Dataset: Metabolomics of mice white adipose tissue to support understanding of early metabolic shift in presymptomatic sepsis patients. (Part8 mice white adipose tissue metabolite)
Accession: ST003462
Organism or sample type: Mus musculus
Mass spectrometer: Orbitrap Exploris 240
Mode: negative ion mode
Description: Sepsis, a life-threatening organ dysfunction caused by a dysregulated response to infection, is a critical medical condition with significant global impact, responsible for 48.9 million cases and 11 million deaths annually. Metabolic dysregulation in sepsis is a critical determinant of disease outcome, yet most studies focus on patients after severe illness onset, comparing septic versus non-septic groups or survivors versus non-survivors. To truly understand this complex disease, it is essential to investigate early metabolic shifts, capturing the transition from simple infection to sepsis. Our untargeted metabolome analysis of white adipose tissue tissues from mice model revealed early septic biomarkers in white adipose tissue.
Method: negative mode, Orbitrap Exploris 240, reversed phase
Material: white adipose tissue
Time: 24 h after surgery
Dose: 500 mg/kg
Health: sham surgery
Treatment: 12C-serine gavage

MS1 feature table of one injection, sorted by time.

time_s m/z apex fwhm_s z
462 200.859 4.2e4 9 -
462 171.947 3.8e4 20 -
462 183.856 3.2e4 6 -
462 86.947 3.1e4 7 -
462 464.880 2.9e4 24 -
462 672.779 2.9e4 8 -
462 415.234 2.8e4 3 -
462 114.949 2.7e4 9 -
462 283.101 5.5e4 3 -
462 103.920 3.3e4 35 -
463 199.134 1.1e5 3 -
463 173.118 1.0e5 3 -
463 223.901 8.6e4 14 -
463 377.070 8.1e4 3 -
463 394.818 2.9e4 7 -
463 497.849 2.9e4 11 -
463 94.917 2.8e4 18 -
464 299.044 1.0e5 4 -
464 429.051 9.8e4 5 -
464 481.962 9.7e4 5 -
464 457.982 9.1e4 6 -
464 315.058 8.4e4 5 -
464 223.028 6.9e4 3 -
464 248.922 3.7e4 11 -
464 126.905 2.9e4 12 -
464 214.926 2.9e4 16 -
464 281.027 1.4e5 3 -
464 298.047 1.3e5 4 -
464 368.977 4.9e4 3 -
464 477.779 3.7e4 28 -
464 130.984 3.6e4 16 -
464 141.936 3.5e4 19 -
464 161.894 2.9e4 12 -
465 416.207 1.3e5 3 -
465 329.233 1.1e5 4 -
465 554.720 8.0e4 94 -
465 131.944 3.1e4 47 -
465 289.895 3.1e4 10 -
465 84.991 3.0e4 37 -
465 163.978 3.0e4 14 -
465 222.901 3.0e4 5 -
465 324.908 2.9e4 24 -
465 265.148 2.9e4 19 -
466 179.903 3.5e4 4 -
466 199.900 3.4e4 30 -
466 75.009 3.4e4 8 -
466 106.944 3.2e4 10 -
466 133.907 9.4e4 11 -
466 102.934 7.6e4 10 -
466 102.957 3.9e4 84 -
466 186.934 3.8e4 44 -
466 327.164 3.4e4 7 -
466 156.895 3.0e4 4 -
467 449.951 1.2e5 3 -
467 253.144 8.2e4 3 -
467 270.971 3.1e4 10 -
467 466.796 2.9e4 19 -
467 314.848 2.9e4 5 -
468 362.941 5.5e4 32 -
468 669.749 4.4e4 60 -
468 384.861 7.4e4 110 -
468 384.935 6.3e4 39 -
468 191.932 5.1e4 24 -
468 474.781 4.9e4 85 -
468 539.825 3.8e4 18 -
468 756.740 3.7e4 14 -
469 388.927 9.0e4 3 -
469 619.767 6.1e4 68 -
469 598.854 5.2e4 31 -
469 657.749 4.2e4 38 -
469 256.921 3.8e4 28 -
469 339.992 3.7e4 3 -
469 355.849 3.6e4 14 -
469 203.074 3.6e4 5 -
469 475.780 3.6e4 8 -
469 660.824 3.4e4 20 -
469 488.808 3.3e4 9 -
469 302.874 3.1e4 11 -
469 318.872 2.9e4 16 -
470 433.964 1.4e5 3 -
470 417.960 1.4e5 3 -
470 394.964 1.2e5 3 -
470 223.028 1.1e5 3 -
470 594.217 1.0e5 3 -
470 474.886 9.9e4 3 -
470 441.941 9.9e4 3 -
470 329.030 9.9e4 3 -
470 437.951 9.4e4 3 -
470 426.993 8.8e4 4 -
470 359.974 7.4e4 3 -
470 622.707 6.8e4 107 -
470 476.830 6.6e4 76 -
470 330.953 5.4e4 3 -
470 419.958 4.9e4 3 -
470 612.220 4.7e4 3 -
470 541.824 4.6e4 35 -
470 251.938 3.6e4 12 -
470 598.779 3.3e4 7 -
470 542.822 1.0e5 78 -
470 766.695 3.6e4 22 -
470 480.793 3.2e4 7 -
471 115.921 1.3e5 5 -
471 121.905 6.3e4 8 -
471 284.878 3.7e4 5 -
471 488.778 3.3e4 30 -
471 611.717 2.8e4 7 -
472 229.145 9.0e4 3 -
472 134.895 7.8e4 7 -
472 145.923 5.6e4 31 -
472 241.914 4.8e4 13 -
472 393.894 4.7e4 64 -
472 175.962 4.6e4 31 -
472 412.192 4.3e4 35 -
472 147.947 4.1e4 13 -
472 174.926 4.0e4 14 -
472 417.851 3.5e4 13 -
472 464.880 2.8e4 9 -
472 617.767 3.6e4 31 -
472 406.862 3.3e4 3 -
473 420.841 1.0e5 70 -
473 395.892 4.4e4 4 -
473 507.876 3.3e4 7 -
474 102.934 7.5e4 6 -
474 489.825 4.4e4 35 -
474 517.780 4.4e4 28 -
474 141.868 4.0e4 6 -
474 380.922 3.6e4 24 -
474 271.874 2.9e4 6 -
474 405.849 2.8e4 12 -
474 503.989 7.8e4 7 1
474 420.251 7.7e4 3 -
474 191.932 6.0e4 3 -
474 212.922 3.6e4 10 -
474 472.812 2.7e4 5 -
475 459.980 1.3e5 3 -
475 299.027 7.2e4 3 -
475 265.877 2.9e4 7 -
476 435.917 1.0e5 3 -
476 341.179 4.1e4 3 -
476 602.765 3.2e4 27 -
476 473.941 3.0e4 4 -
476 343.893 2.9e4 45 -
476 778.711 2.8e4 11 -
476 533.774 8.6e4 87 -
476 219.951 8.3e4 31 -
476 439.888 5.5e4 39 -
476 498.785 3.9e4 22 -
476 598.780 3.8e4 4 -
476 390.872 3.2e4 11 -
476 119.033 2.8e4 7 -
477 133.907 1.3e5 7 -
477 620.764 1.2e5 87 -
477 676.797 6.9e4 51 -
477 163.978 4.1e4 56 -
477 436.132 4.1e4 14 -
477 327.906 3.9e4 21 -
477 573.789 3.8e4 16 -
477 790.696 3.1e4 7 -
477 158.893 3.0e4 6 -
477 105.017 3.0e4 7 -
478 223.901 8.4e4 7 -
478 292.869 5.7e4 76 -
478 155.897 4.7e4 55 -
478 270.971 4.0e4 11 -
478 483.792 3.8e4 16 -
478 314.848 3.5e4 28 -
478 100.953 3.2e4 37 -
478 451.808 3.2e4 20 -
478 608.736 3.1e4 6 -
478 318.872 3.1e4 9 -
478 239.067 1.0e5 4 -
478 418.041 9.6e4 3 -
478 223.134 8.7e4 4 -
478 430.066 7.3e4 3 -
478 102.934 7.1e4 6 -
478 194.924 6.0e4 72 -
478 548.798 5.4e4 44 -
478 266.896 3.5e4 14 -
478 488.808 3.5e4 7 -
479 462.878 1.1e5 95 -
479 198.932 4.7e4 30 -
479 151.884 9.6e4 55 -
479 435.206 8.6e4 3 -
479 475.995 5.0e4 7 -
479 171.886 3.2e4 15 -
479 121.923 3.1e4 8 -
479 480.774 2.9e4 7 -
480 686.752 1.1e5 84 -
480 793.691 3.3e4 26 -
481 195.139 9.9e4 3 -
481 207.968 5.6e4 17 -
481 346.864 4.0e4 69 -
481 402.867 3.8e4 15 -
481 309.173 3.7e4 13 -
481 380.922 3.2e4 7 -
481 416.076 3.1e4 3 -
481 486.974 2.9e4 3 -
481 463.967 1.2e5 7 -
481 212.911 8.4e4 4 -
481 183.856 4.5e4 26 -
481 283.856 4.1e4 15 -
481 188.888 4.0e4 58 -
481 87.925 3.9e4 12 -
481 474.193 3.1e4 9 -
481 539.826 2.9e4 21 -
481 83.931 2.9e4 12 -
482 656.715 7.2e4 54 -
482 465.965 6.7e4 6 -
482 754.740 6.0e4 76 -
482 136.984 3.6e4 7 -
482 690.694 3.4e4 4 -
482 402.851 3.4e4 7 -
482 591.762 3.4e4 20 -
482 532.789 3.2e4 13 -
482 180.919 3.1e4 7 -
483 375.950 1.3e5 4 -
483 411.927 1.1e5 3 -
483 484.790 9.4e4 81 -
483 405.979 9.4e4 3 -
483 223.901 8.7e4 10 -
483 194.082 7.9e4 3 -
483 568.897 6.6e4 3 -
483 660.824 4.7e4 47 -
483 480.811 4.6e4 62 -
483 305.870 3.5e4 5 -
483 312.172 3.5e4 33 -
483 126.905 3.0e4 5 -
483 340.854 1.1e5 83 -
483 102.934 7.4e4 3 -
483 511.828 5.6e4 32 -
483 320.834 3.1e4 22 -
483 134.914 3.1e4 10 -
483 174.951 3.1e4 35 -
484 492.195 5.4e4 9 -
484 502.224 3.4e4 5 -
484 616.768 3.4e4 3 -
484 233.890 3.1e4 7 -
484 344.864 2.8e4 11 -
485 275.906 8.1e4 75 -
485 534.781 6.1e4 44 -
485 324.835 5.5e4 58 -
485 747.692 4.9e4 47 -
485 484.834 4.9e4 72 -
485 342.854 4.3e4 60 -
485 231.871 3.9e4 18 -
485 617.768 3.6e4 7 -
485 251.938 3.4e4 8 -
485 147.942 3.2e4 41 -
485 189.940 2.7e4 5 -
485 487.994 1.0e5 5 1
485 601.324 9.4e4 3 -
485 435.206 6.1e4 3 -
485 507.876 3.2e4 17 -
486 382.012 1.2e5 3 -
486 444.073 1.0e5 3 -
486 226.966 8.6e4 91 -
486 403.021 8.2e4 3 -
486 100.953 3.7e4 8 -
486 330.899 3.2e4 39 -
487 489.955 1.3e5 3 -
487 479.926 1.3e5 3 -
487 434.044 9.1e4 3 -
487 369.986 8.5e4 3 -
487 394.085 6.6e4 3 -
487 481.923 5.7e4 3 -
487 376.065 4.6e4 3 -
487 766.695 3.8e4 14 -
487 679.705 3.7e4 10 -
487 114.949 3.2e4 8 -
487 141.936 3.2e4 14 -
487 299.825 3.0e4 5 -
487 227.165 1.1e5 4 -
487 338.022 8.5e4 3 -
487 359.032 5.5e4 3 -
487 227.901 4.2e4 58 -
488 433.920 1.3e5 3 -
488 457.311 1.1e5 3 -
488 219.951 9.3e4 12 -
488 190.934 6.6e4 48 -
488 556.228 5.5e4 3 -
488 276.874 3.9e4 56 -
488 325.997 3.6e4 3 -
489 601.762 7.8e4 79 -
489 349.903 4.9e4 67 -
489 624.755 4.6e4 64 -
489 187.098 3.8e4 7 -
489 306.908 3.2e4 11 -
489 402.851 3.1e4 11 -
489 276.896 2.9e4 5 -
489 462.805 9.8e4 127 -
489 223.901 9.7e4 11 -
489 262.858 3.5e4 9 -
489 417.850 3.2e4 8 -
490 237.931 4.8e4 32 -
490 822.726 3.0e4 7 -
491 589.762 6.8e4 66 -
491 402.867 3.3e4 30 -
491 141.868 2.8e4 10 -
491 486.786 5.5e4 33 -
491 724.703 5.2e4 47 -
491 289.895 5.1e4 49 -
491 538.826 3.9e4 73 -
491 525.773 3.4e4 7 -
491 475.780 2.7e4 6 -
492 396.891 8.3e4 85 -
492 102.934 8.1e4 5 -
492 219.951 7.7e4 7 -
492 432.064 4.9e4 3 -
492 283.856 4.6e4 39 -
492 295.137 4.3e4 8 -
492 187.889 4.2e4 31 -
492 288.937 3.3e4 13 -
492 687.755 3.2e4 10 -
492 380.922 3.1e4 5 -
492 186.114 3.0e4 6 -
492 209.929 2.9e4 5 -
492 330.899 2.8e4 8 -
493 216.864 7.1e4 58 -
493 536.805 6.1e4 51 -
493 446.906 5.1e4 19 -
493 436.132 3.8e4 10 -
493 174.865 3.3e4 12 -
493 251.938 3.2e4 5 -
493 602.792 1.1e5 55 -
493 242.082 4.8e4 3 -
493 452.923 4.0e4 67 -
493 126.905 3.5e4 14 -
493 256.921 3.3e4 10 -
494 530.792 4.6e4 68 -
494 355.849 4.1e4 23 -
494 394.817 3.9e4 32 -
494 407.879 3.6e4 14 -
494 766.695 3.5e4 16 -
494 437.221 3.4e4 5 -
494 228.897 3.2e4 10 -
494 344.864 3.1e4 15 -
494 386.860 2.9e4 8 -
494 266.897 2.7e4 5 -
495 327.831 6.1e4 42 -
495 860.678 3.6e4 6 -
495 306.860 3.3e4 6 -
495 102.957 3.0e4 8 -
495 265.877 3.0e4 5 -
495 130.984 3.4e4 27 -
496 443.831 1.2e5 85 -
496 690.750 4.9e4 60 -
496 233.890 2.7e4 9 -
497 521.999 1.4e5 3 1
497 439.941 1.4e5 3 -
497 474.992 1.2e5 3 -
497 524.849 1.0e5 64 -
497 668.236 1.0e5 3 -
497 792.690 1.0e5 75 1
497 670.780 8.5e4 44 -
497 316.875 7.9e4 117 -
497 406.847 7.8e4 57 -
497 257.919 5.6e4 69 -
497 325.907 5.1e4 52 -
497 491.980 4.8e4 3 -
497 358.841 4.6e4 77 -
497 390.872 4.2e4 18 -
497 403.849 4.1e4 76 -
497 576.862 3.6e4 30 -
497 159.008 3.6e4 28 -
497 204.974 2.7e4 11 -
497 608.809 1.4e5 84 -
497 294.954 4.7e4 66 -
497 324.908 4.4e4 33 -
497 212.921 4.3e4 26 -
497 321.872 3.1e4 10 -
497 556.792 2.8e4 11 -
498 482.790 1.4e5 91 -
498 530.867 6.0e4 31 -
498 556.764 5.6e4 66 -
498 602.765 3.7e4 13 -
498 318.872 3.4e4 14 -
498 174.951 3.1e4 20 -
498 305.870 3.0e4 14 -
498 488.829 7.3e4 56 -
498 688.752 6.9e4 78 -
498 339.807 6.2e4 64 -
498 179.903 4.3e4 30 -
498 598.780 3.5e4 7 -
498 130.875 3.2e4 14 -
498 343.893 3.2e4 23 -
499 466.816 9.2e4 64 -
499 125.899 7.4e4 65 -
499 624.707 5.1e4 68 -
499 446.161 4.4e4 54 -
499 748.725 4.0e4 3 -
499 790.696 3.1e4 7 -
500 238.937 1.2e5 57 -
500 223.901 9.4e4 4 -
500 175.910 4.8e4 66 -
500 172.909 4.7e4 55 -
500 738.767 4.7e4 55 -
500 617.767 4.4e4 18 -
500 463.890 4.1e4 10 -
500 468.816 3.2e4 5 -
500 223.951 3.1e4 15 -
